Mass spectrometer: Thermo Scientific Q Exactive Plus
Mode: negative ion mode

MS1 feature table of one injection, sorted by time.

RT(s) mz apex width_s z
374 315.193 1.4e5 3 1
374 287.108 8.3e4 5 -
374 285.132 7.2e5 3 1
374 199.059 6.3e5 17 -
374 263.150 5.6e5 3 1
374 131.067 5.4e5 4 -
374 131.076 4.7e5 5 -
374 133.076 4.3e5 4 -
374 316.061 2.4e5 3 -
374 131.078 1.9e5 4 -
374 113.061 1.9e5 4 -
374 356.110 1.8e5 3 1
374 432.214 1.6e5 5 1
374 131.021 1.3e5 3 -
374 328.062 1.0e5 4 -
374 363.075 8.1e4 3 -
374 449.148 7.7e4 2 -
374 353.182 7.6e4 6 -
375 216.049 3.3e5 17 1
375 131.120 1.3e5 4 -
376 172.098 4.5e5 3 1
376 146.966 2.9e5 3 -
378 230.104 1.6e5 4 1
378 441.198 1.4e5 7 -
378 505.212 8.0e4 4 1
379 321.146 2.7e5 4 1
379 490.214 7.3e4 3 1
380 377.136 2.7e5 2 1
380 563.141 7.4e4 6 1
381 323.135 4.4e5 3 1
381 283.083 7.1e4 4 -
383 182.082 5.4e5 4 1
383 146.061 1.1e5 3 -
384 230.140 5.0e5 3 1
384 146.966 4.4e5 9 -
385 503.232 1.5e5 2 1
385 195.078 1.2e5 4 1
385 164.072 7.5e4 7 -
386 208.062 1.5e5 3 -
386 441.198 1.5e5 3 1
386 319.130 8.5e4 3 1
386 269.103 7.6e4 3 1
386 563.292 1.1e5 9 1
387 427.234 2.2e5 3 1
387 444.224 7.8e4 3 1
389 197.808 7.6e4 7 -
389 517.251 3.0e5 3 1
390 357.215 7.9e4 5 1
390 230.104 2.3e5 4 1
390 440.256 2.2e5 3 1
390 358.199 1.9e5 3 1
392 239.093 2.7e5 4 1
392 201.113 1.7e5 4 1
392 130.087 5.5e5 5 1
392 146.966 5.4e5 10 -
392 240.085 1.4e5 5 1
392 441.236 1.2e5 3 1
392 257.076 7.9e4 3 -
393 225.113 6.7e5 7 1
393 244.044 1.2e5 3 -
393 179.035 7.8e4 4 -
393 115.076 5.2e5 3 1
393 160.070 5.1e5 3 1
393 227.054 1.1e5 3 1
394 330.204 3.2e5 3 1
394 215.093 8.6e4 6 -
395 264.088 1.1e5 3 1
396 300.193 7.9e4 3 1
396 415.188 1.2e5 3 1
397 247.119 4.5e5 3 1
397 485.224 1.6e5 7 -
397 698.337 1.3e5 3 1
397 534.241 8.9e4 3 1
397 116.051 1.3e5 5 -
397 188.036 1.1e5 5 1
397 490.198 1.2e5 3 1
399 522.167 2.4e5 3 1
400 335.125 2.0e5 3 1
400 277.033 8.7e4 3 1
400 331.151 8.1e4 3 -
400 146.966 5.1e5 6 -
400 250.109 1.3e5 3 1
401 358.199 1.1e5 3 1
402 607.319 1.1e5 9 1
403 277.156 4.0e5 3 1
403 247.155 8.0e4 4 1
403 314.209 1.4e5 3 1
403 175.098 1.0e5 3 1
403 152.072 8.2e4 9 1
404 523.253 2.4e5 3 1
405 564.287 9.5e4 3 1
406 146.966 5.1e5 7 -
406 561.277 4.2e5 4 1
406 547.297 1.5e5 3 1
406 117.056 1.2e5 192 -
406 439.147 1.0e5 3 1
406 197.808 1.0e5 4 -
406 195.811 8.2e4 4 -
406 367.161 2.4e5 3 1
406 161.046 1.3e5 20 1
